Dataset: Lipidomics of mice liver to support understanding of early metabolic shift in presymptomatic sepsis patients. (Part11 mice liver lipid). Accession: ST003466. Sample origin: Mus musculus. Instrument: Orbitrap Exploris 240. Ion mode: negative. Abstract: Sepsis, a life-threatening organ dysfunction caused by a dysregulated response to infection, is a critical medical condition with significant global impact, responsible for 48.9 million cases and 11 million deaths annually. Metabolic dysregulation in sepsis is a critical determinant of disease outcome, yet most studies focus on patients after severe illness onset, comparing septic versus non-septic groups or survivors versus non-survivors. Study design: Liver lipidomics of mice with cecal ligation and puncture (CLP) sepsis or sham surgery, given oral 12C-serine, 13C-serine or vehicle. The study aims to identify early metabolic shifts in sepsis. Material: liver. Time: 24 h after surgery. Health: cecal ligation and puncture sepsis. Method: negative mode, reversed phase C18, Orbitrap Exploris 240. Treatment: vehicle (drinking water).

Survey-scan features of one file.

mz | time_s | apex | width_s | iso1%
271.921 | 652 | 1.0e5 | 9 | -
313.968 | 652 | 1.0e5 | 3 | -
352.854 | 652 | 9.9e4 | 10 | -
225.798 | 652 | 7.9e4 | 9 | -
241.946 | 652 | 7.3e4 | 4 | -
367.906 | 652 | 7.2e4 | 5 | -
522.195 | 652 | 6.7e4 | 8 | -
246.965 | 652 | 6.6e4 | 17 | -
307.936 | 652 | 6.5e4 | 7 | -
223.839 | 652 | 6.8e4 | 52 | -
840.506 | 653 | 1.7e5 | 11 | 45
1008.470 | 653 | 1.7e5 | 12 | -
228.960 | 653 | 1.7e5 | 45 | -
826.500 | 653 | 1.1e5 | 11 | -
777.473 | 653 | 1.1e5 | 9 | 48
862.484 | 653 | 1.1e5 | 13 | -
930.457 | 653 | 9.0e4 | 12 | -
743.139 | 653 | 8.1e4 | 9 | 66
1003.458 | 653 | 6.5e4 | 11 | -
940.483 | 654 | 4.1e5 | 12 | 51
880.606 | 654 | 3.5e5 | 13 | 60
878.513 | 654 | 3.2e5 | 12 | -
252.997 | 654 | 2.1e5 | 21 | -
827.513 | 654 | 1.0e5 | 12 | 41
946.501 | 654 | 1.0e5 | 13 | 60
1076.459 | 654 | 8.5e4 | 12 | -
1138.431 | 654 | 7.8e4 | 11 | 69
868.485 | 654 | 7.5e4 | 11 | 56
773.499 | 654 | 6.8e4 | 8 | -
858.613 | 654 | 3.7e5 | 13 | 21
818.591 | 654 | 2.3e5 | 13 | 56
800.497 | 654 | 1.9e5 | 11 | 52
271.007 | 654 | 1.4e5 | 36 | -
894.487 | 654 | 8.5e4 | 11 | -
986.564 | 655 | 1.8e5 | 11 | -
925.597 | 655 | 1.6e5 | 12 | 43
1070.441 | 655 | 1.1e5 | 12 | 69
1009.474 | 655 | 1.0e5 | 11 | 31
308.908 | 655 | 1.0e5 | 48 | -
203.087 | 655 | 9.0e4 | 11 | -
846.577 | 656 | 9.5e4 | 12 | -
491.359 | 656 | 9.0e4 | 13 | 40
924.508 | 656 | 6.3e4 | 11 | -
341.049 | 656 | 4.0e5 | 157 | -
254.957 | 656 | 1.6e5 | 35 | -
879.516 | 656 | 1.4e5 | 12 | -
1002.454 | 656 | 1.1e5 | 12 | -
904.510 | 656 | 1.1e5 | 13 | 50
565.281 | 656 | 8.0e4 | 24 | -
924.594 | 657 | 3.1e5 | 13 | -
607.328 | 657 | 1.6e5 | 33 | 45
750.544 | 658 | 3.6e5 | 11 | 50
1054.551 | 658 | 1.2e5 | 13 | -
992.580 | 658 | 1.0e5 | 13 | 57
1071.167 | 658 | 6.8e4 | 7 | 64
204.974 | 658 | 1.7e5 | 144 | -
987.567 | 658 | 8.4e4 | 12 | 38
769.557 | 660 | 1.5e5 | 13 | 33
842.531 | 660 | 8.2e4 | 11 | 47
255.822 | 660 | 1.4e5 | 155 | -
775.547 | 662 | 3.0e5 | 12 | 31
790.596 | 665 | 1.3e5 | 17 | 45
1027.161 | 668 | 8.3e4 | 24 | -
1025.162 | 668 | 8.6e4 | 24 | -
804.553 | 670 | 1.8e5 | 12 | -
1026.162 | 671 | 9.0e4 | 24 | -
844.607 | 672 | 1.3e5 | 16 | 53
869.610 | 672 | 1.2e5 | 14 | -
805.557 | 672 | 1.1e5 | 11 | 28
868.606 | 674 | 2.4e5 | 13 | -
228.846 | 678 | 6.9e4 | 93 | -
977.152 | 683 | 1.4e5 | 11 | 81
988.046 | 683 | 6.7e4 | 12 | -
743.139 | 684 | 1.2e5 | 12 | 66
800.340 | 692 | 1.3e5 | 10 | 50
780.554 | 695 | 2.7e5 | 13 | 49
846.613 | 699 | 7.3e4 | 14 | -
912.593 | 701 | 7.2e4 | 13 | 53
792.554 | 702 | 2.9e5 | 13 | 56
836.541 | 706 | 8.7e4 | 12 | 59
1025.161 | 706 | 7.1e4 | 19 | 100
882.622 | 712 | 2.1e5 | 13 | -
818.530 | 714 | 8.3e4 | 13 | 46
883.625 | 715 | 1.2e5 | 14 | 34
906.622 | 718 | 1.6e5 | 14 | 55
803.628 | 719 | 2.7e5 | 13 | -
829.643 | 721 | 3.2e5 | 14 | 52
776.559 | 721 | 9.6e4 | 12 | 46
278.908 | 721 | 6.9e4 | 130 | -
804.631 | 722 | 1.2e5 | 13 | 39
816.612 | 723 | 7.2e4 | 16 | 51
1128.171 | 723 | 6.4e4 | 9 | -
1011.200 | 723 | 9.7e4 | 11 | 101
848.543 | 725 | 7.4e4 | 10 | 45
1129.170 | 725 | 6.4e4 | 9 | 45
1013.199 | 725 | 9.1e4 | 11 | -
806.591 | 726 | 1.6e5 | 16 | -
218.817 | 727 | 6.9e4 | 61 | -
294.885 | 729 | 1.5e5 | 152 | -
807.595 | 729 | 8.9e4 | 13 | -
502.859 | 732 | 1.4e5 | 158 | -
1025.162 | 732 | 9.3e4 | 12 | 97
242.898 | 739 | 6.3e4 | 88 | -
434.872 | 744 | 1.3e5 | 154 | -
855.659 | 749 | 3.3e5 | 14 | 55
726.544 | 749 | 1.8e5 | 13 | 46
777.473 | 749 | 8.1e4 | 9 | 47
1048.123 | 749 | 1.0e5 | 12 | -
1056.154 | 750 | 8.7e4 | 9 | -
378.858 | 750 | 6.5e4 | 129 | -
248.900 | 751 | 1.4e5 | 162 | -
1045.128 | 751 | 1.2e5 | 13 | -
756.554 | 751 | 1.1e5 | 13 | 42
776.341 | 751 | 1.1e5 | 12 | 43
1055.157 | 751 | 7.4e4 | 10 | -
1007.235 | 751 | 6.4e4 | 10 | -
752.559 | 751 | 6.4e4 | 10 | -
890.565 | 751 | 6.4e4 | 14 | -
900.594 | 751 | 4.0e5 | 15 | 48
1008.236 | 751 | 7.8e4 | 7 | -
1098.539 | 752 | 8.8e4 | 10 | -
1030.552 | 753 | 1.4e5 | 13 | 59
834.613 | 753 | 3.8e5 | 15 | 22
962.564 | 753 | 2.1e5 | 14 | 48
822.578 | 753 | 1.2e5 | 16 | 50
829.643 | 753 | 7.4e4 | 13 | 52
968.580 | 754 | 1.2e5 | 15 | 54
1026.163 | 754 | 6.6e4 | 10 | -
1046.125 | 754 | 1.8e5 | 13 | 65
1044.127 | 754 | 1.7e5 | 12 | -
1054.157 | 754 | 9.3e4 | 10 | -
1049.124 | 754 | 7.7e4 | 11 | 46
1036.096 | 754 | 6.7e4 | 12 | 69
418.894 | 755 | 6.6e4 | 137 | -
226.966 | 757 | 9.6e4 | 154 | -
220.814 | 757 | 7.2e4 | 30 | -
310.870 | 760 | 7.2e4 | 149 | -
1080.189 | 762 | 1.3e5 | 13 | -
1028.191 | 762 | 7.2e4 | 13 | 88
1084.164 | 763 | 1.1e5 | 12 | 61
1079.188 | 764 | 1.5e5 | 13 | -
1003.170 | 764 | 1.3e5 | 13 | 75
1002.172 | 764 | 1.2e5 | 11 | -
316.887 | 764 | 7.4e4 | 137 | -
1011.200 | 764 | 1.8e5 | 12 | 91
1001.171 | 764 | 1.2e5 | 12 | -
430.859 | 764 | 8.3e4 | 131 | -
1081.171 | 765 | 2.2e5 | 13 | 93
231.918 | 766 | 3.9e5 | 3 | -
205.988 | 766 | 2.5e5 | 5 | -
209.834 | 766 | 2.0e5 | 3 | -
229.874 | 766 | 1.8e5 | 3 | -
303.939 | 766 | 1.6e5 | 3 | -
313.968 | 766 | 1.4e5 | 3 | -
252.927 | 766 | 1.4e5 | 3 | -
361.889 | 766 | 1.3e5 | 3 | -
1101.089 | 766 | 1.1e5 | 6 | 104
221.889 | 766 | 1.0e5 | 3 | -
1100.089 | 766 | 1.0e5 | 7 | -
219.892 | 766 | 9.7e4 | 3 | -
299.919 | 766 | 9.4e4 | 3 | -
367.906 | 766 | 8.6e4 | 3 | -
228.846 | 766 | 8.3e4 | 28 | -
227.795 | 766 | 8.3e4 | 5 | -
274.960 | 766 | 8.1e4 | 6 | -
305.936 | 766 | 7.9e4 | 3 | -
1092.058 | 766 | 7.8e4 | 8 | 84
429.877 | 766 | 7.5e4 | 4 | -
271.921 | 766 | 6.7e4 | 3 | -
230.843 | 766 | 6.6e4 | 13 | -
768.554 | 766 | 6.5e4 | 14 | -
794.570 | 766 | 3.0e5 | 14 | 52
440.889 | 767 | 3.2e5 | 183 | -
288.936 | 767 | 2.7e5 | 180 | -
570.846 | 768 | 1.5e5 | 142 | 12
446.846 | 772 | 6.3e4 | 23 | -
610.541 | 772 | 1.4e5 | 12 | -
818.570 | 774 | 1.3e5 | 13 | 46
600.513 | 774 | 6.3e4 | 13 | 53
882.622 | 776 | 1.8e5 | 17 | 55
294.954 | 780 | 6.5e4 | 32 | -
1081.170 | 781 | 2.8e5 | 9 | 87
1102.087 | 781 | 8.5e4 | 6 | 60
728.559 | 782 | 1.3e5 | 9 | 50
1032.188 | 782 | 6.7e4 | 8 | 58
1028.194 | 784 | 2.0e5 | 6 | 76
1001.171 | 784 | 1.8e5 | 7 | 91
1013.198 | 784 | 9.2e4 | 9 | 59
878.143 | 784 | 6.8e4 | 9 | 61
1080.189 | 784 | 1.9e5 | 7 | -
875.144 | 784 | 1.6e5 | 7 | -
876.146 | 784 | 1.5e5 | 7 | -
969.193 | 784 | 1.4e5 | 7 | 44
1062.139 | 785 | 7.9e4 | 7 | -
681.512 | 786 | 3.5e5 | 6 | 48
753.473 | 786 | 3.2e5 | 6 | 35
749.499 | 786 | 2.8e5 | 5 | 38
492.109 | 786 | 1.4e5 | 7 | 25
775.347 | 786 | 1.2e5 | 5 | 59
680.515 | 786 | 1.0e5 | 5 | -
671.484 | 786 | 9.3e4 | 5 | 58
1116.210 | 786 | 8.9e4 | 5 | 93
698.502 | 786 | 8.2e4 | 5 | -
748.502 | 786 | 7.6e4 | 4 | -
756.336 | 787 | 1.9e5 | 5 | 46
762.369 | 787 | 1.8e5 | 5 | 43
502.137 | 787 | 1.6e5 | 7 | 36
797.480 | 787 | 9.4e4 | 6 | 44
239.949 | 787 | 8.3e4 | 5 | -
608.331 | 788 | 7.9e4 | 8 | -
565.281 | 788 | 1.3e5 | 6 | 33
259.934 | 788 | 8.0e4 | 39 | -
238.932 | 788 | 6.3e4 | 5 | -
593.122 | 789 | 2.7e5 | 5 | -
794.570 | 789 | 2.3e5 | 4 | 48
831.659 | 789 | 1.0e5 | 3 | -
1219.217 | 790 | 3.0e5 | 5 | 110
994.598 | 790 | 2.1e5 | 5 | -
800.625 | 790 | 1.3e5 | 5 | -
225.025 | 791 | 4.2e5 | 4 | -
1125.267 | 791 | 3.4e5 | 4 | -
372.901 | 791 | 3.1e5 | 167 | -
1198.181 | 791 | 3.0e5 | 5 | 117
1203.135 | 791 | 2.6e5 | 7 | -
1113.247 | 791 | 2.2e5 | 5 | 67
1061.138 | 791 | 2.1e5 | 6 | -
1237.221 | 791 | 2.1e5 | 5 | 96
227.494 | 791 | 1.9e5 | 5 | -
1183.203 | 791 | 1.8e5 | 5 | -
1112.245 | 791 | 1.8e5 | 5 | -
1238.140 | 791 | 1.8e5 | 5 | 115
1205.131 | 791 | 1.7e5 | 6 | -
1214.163 | 791 | 1.6e5 | 6 | -
812.541 | 791 | 1.6e5 | 7 | -
848.593 | 791 | 1.5e5 | 6 | -
1143.153 | 791 | 1.4e5 | 6 | -
1213.157 | 791 | 1.3e5 | 7 | -
492.898 | 791 | 1.1e5 | 7 | -
297.047 | 791 | 4.0e5 | 4 | -
1227.150 | 791 | 2.7e5 | 5 | 61
1213.250 | 791 | 2.6e5 | 5 | 96
805.104 | 791 | 2.5e5 | 3 | 47
988.581 | 791 | 2.1e5 | 5 | -
884.638 | 791 | 1.9e5 | 5 | -
421.226 | 791 | 1.6e5 | 12 | -
1226.149 | 791 | 1.4e5 | 6 | -
1182.204 | 791 | 1.2e5 | 5 | -
804.107 | 792 | 3.1e5 | 3 | -
803.105 | 792 | 2.4e5 | 4 | -
893.156 | 792 | 2.3e5 | 7 | 81
1115.210 | 792 | 2.1e5 | 8 | -
339.200 | 792 | 2.0e5 | 26 | -
1143.236 | 792 | 2.0e5 | 5 | 102
1211.262 | 792 | 1.6e5 | 4 | 115
1216.242 | 792 | 1.3e5 | 6 | -
1063.138 | 793 | 1.7e5 | 7 | 80
1087.220 | 793 | 1.5e5 | 3 | -
1207.717 | 793 | 1.4e5 | 3 | -
1204.136 | 793 | 1.4e5 | 7 | -
1062.138 | 793 | 1.3e5 | 3 | -
1224.148 | 793 | 1.1e5 | 4 | -
1185.734 | 793 | 4.0e5 | 5 | 72
662.573 | 793 | 2.9e5 | 4 | 47
377.272 | 793 | 2.4e5 | 26 | -
991.204 | 793 | 2.4e5 | 3 | 74
1024.178 | 793 | 1.2e5 | 2 | -
652.544 | 794 | 1.8e5 | 4 | -
321.904 | 794 | 1.0e5 | 19 | -
730.560 | 794 | 7.7e4 | 3 | -
502.138 | 795 | 1.5e5 | 10 | 27
911.647 | 795 | 1.1e5 | 5 | 50
205.840 | 795 | 9.2e4 | 16 | -
543.224 | 795 | 7.7e4 | 14 | -
843.660 | 796 | 4.0e5 | 5 | 62
820.585 | 796 | 2.0e5 | 5 | 45
930.544 | 796 | 1.7e5 | 4 | -
565.281 | 796 | 1.4e5 | 16 | -
494.105 | 796 | 1.0e5 | 12 | -
313.054 | 796 | 8.7e4 | 5 | -
862.557 | 797 | 3.7e5 | 4 | 49
1175.172 | 797 | 1.3e5 | 4 | -
992.515 | 797 | 1.2e5 | 4 | 45
924.528 | 797 | 1.0e5 | 4 | -
1161.216 | 797 | 1.0e5 | 4 | -
261.892 | 797 | 9.7e4 | 12 | -
535.288 | 797 | 9.4e4 | 22 | -
885.633 | 797 | 9.2e4 | 5 | -
271.007 | 797 | 8.7e4 | 22 | -
1088.143 | 797 | 8.3e4 | 4 | -
817.644 | 797 | 2.9e5 | 5 | 56
219.845 | 797 | 2.1e5 | 22 | -
1162.217 | 797 | 1.2e5 | 3 | 79
212.911 | 797 | 1.1e5 | 11 | -
492.109 | 797 | 1.0e5 | 14 | -
852.528 | 797 | 8.2e4 | 5 | -
616.223 | 797 | 7.9e4 | 7 | -
638.834 | 797 | 6.9e4 | 7 | -
857.675 | 797 | 6.6e4 | 7 | -
607.328 | 798 | 3.6e5 | 22 | 42
1030.191 | 798 | 1.9e5 | 6 | -
852.657 | 798 | 1.0e5 | 3 | 63
215.868 | 798 | 7.5e4 | 12 | -
306.937 | 798 | 7.4e4 | 20 | -
858.677 | 798 | 6.5e4 | 7 | -
254.957 | 799 | 9.1e4 | 14 | -
892.643 | 799 | 6.7e4 | 4 | -
678.557 | 801 | 8.8e4 | 9 | 40
599.529 | 801 | 1.3e5 | 5 | 38
609.557 | 802 | 2.8e5 | 5 | 49
259.934 | 802 | 1.6e5 | 8 | -
626.547 | 802 | 1.6e5 | 5 | 36
221.842 | 802 | 1.3e5 | 12 | -
1175.182 | 803 | 2.8e5 | 25 | 106
846.622 | 803 | 1.7e5 | 7 | 61
935.112 | 803 | 1.1e5 | 5 | -
207.837 | 803 | 1.0e5 | 18 | -
566.835 | 803 | 9.3e4 | 20 | -
1238.164 | 803 | 6.5e4 | 5 | -
278.908 | 803 | 6.4e4 | 19 | -
1063.137 | 803 | 3.6e5 | 6 | 71
1088.154 | 803 | 3.0e5 | 5 | 96
1230.205 | 803 | 3.0e5 | 6 | 96
884.638 | 803 | 1.4e5 | 5 | -
1152.188 | 803 | 1.4e5 | 6 | -
937.110 | 803 | 1.3e5 | 5 | 51
1016.198 | 803 | 1.2e5 | 7 | -
1156.185 | 803 | 1.1e5 | 6 | -
677.545 | 803 | 1.1e5 | 7 | -
1290.171 | 803 | 1.1e5 | 20 | 122
838.557 | 803 | 1.0e5 | 6 | -
1174.196 | 803 | 9.1e4 | 5 | -
356.923 | 803 | 7.4e4 | 22 | -
265.951 | 803 | 7.0e4 | 18 | -
1236.155 | 803 | 6.6e4 | 6 | -
530.866 | 803 | 6.5e4 | 15 | -
1085.136 | 804 | 3.1e5 | 6 | 100
828.591 | 804 | 2.7e5 | 4 | 64
1233.193 | 804 | 1.5e5 | 7 | -
936.112 | 804 | 1.2e5 | 5 | -
846.566 | 804 | 6.9e4 | 3 | -
1293.163 | 804 | 6.6e4 | 18 | -
263.889 | 804 | 6.5e4 | 20 | -
1061.138 | 805 | 2.9e5 | 5 | 103
1084.149 | 805 | 2.6e5 | 5 | -
1179.191 | 805 | 1.6e5 | 7 | 65
870.561 | 805 | 1.4e5 | 3 | 67
424.911 | 805 | 1.1e5 | 20 | -
1234.173 | 805 | 7.7e4 | 7 | -
308.907 | 805 | 6.9e4 | 10 | -
688.588 | 805 | 1.5e5 | 4 | -
1021.220 | 805 | 1.4e5 | 3 | -
953.121 | 805 | 7.7e4 | 5 | -
1019.221 | 806 | 1.6e5 | 3 | -
1015.198 | 807 | 2.6e5 | 8 | -
294.953 | 807 | 1.1e5 | 22 | -
436.877 | 807 | 1.0e5 | 22 | -
502.858 | 807 | 7.6e4 | 7 | -
692.340 | 808 | 1.6e5 | 3 | 48
508.876 | 808 | 2.6e5 | 154 | -
624.557 | 808 | 1.3e5 | 3 | -
638.833 | 808 | 9.4e4 | 7 | -
1125.179 | 808 | 9.2e4 | 5 | -
706.820 | 808 | 7.1e4 | 14 | -
893.156 | 809 | 2.3e5 | 3 | -
894.156 | 809 | 2.2e5 | 5 | -
1037.195 | 809 | 1.5e5 | 4 | 84
1100.088 | 809 | 1.5e5 | 5 | 101
1155.185 | 809 | 1.2e5 | 4 | -
504.864 | 809 | 1.1e5 | 13 | -
1234.194 | 809 | 1.0e5 | 3 | -
449.312 | 809 | 9.4e4 | 14 | -
640.839 | 809 | 7.0e4 | 13 | -
1104.088 | 810 | 1.5e5 | 4 | -
1126.178 | 810 | 1.5e5 | 4 | 84
880.141 | 810 | 1.3e5 | 7 | -
712.837 | 810 | 1.2e5 | 14 | -
702.810 | 810 | 8.7e4 | 9 | -
370.886 | 810 | 8.1e4 | 9 | -
650.868 | 810 | 7.7e4 | 14 | -
644.850 | 810 | 1.2e5 | 22 | -
1292.164 | 810 | 8.9e4 | 20 | -
868.643 | 810 | 8.4e4 | 3 | -
718.854 | 810 | 7.0e4 | 8 | -
728.559 | 811 | 1.8e5 | 5 | -
300.902 | 811 | 1.5e5 | 28 | -
384.935 | 811 | 1.3e5 | 16 | -
362.940 | 811 | 1.1e5 | 8 | -
815.178 | 812 | 3.4e5 | 3 | -
905.228 | 812 | 2.9e5 | 3 | 75
817.177 | 812 | 2.4e5 | 3 | -
964.211 | 812 | 2.1e5 | 3 | -
593.122 | 812 | 1.6e5 | 10 | 62
744.140 | 812 | 1.4e5 | 3 | -
757.543 | 812 | 1.0e5 | 3 | -
452.922 | 812 | 9.6e4 | 18 | -
327.921 | 812 | 6.8e4 | 16 | -
374.906 | 812 | 1.1e5 | 14 | -
238.932 | 813 | 1.4e5 | 16 | -
306.919 | 813 | 1.2e5 | 18 | -
1032.189 | 814 | 1.7e5 | 3 | -
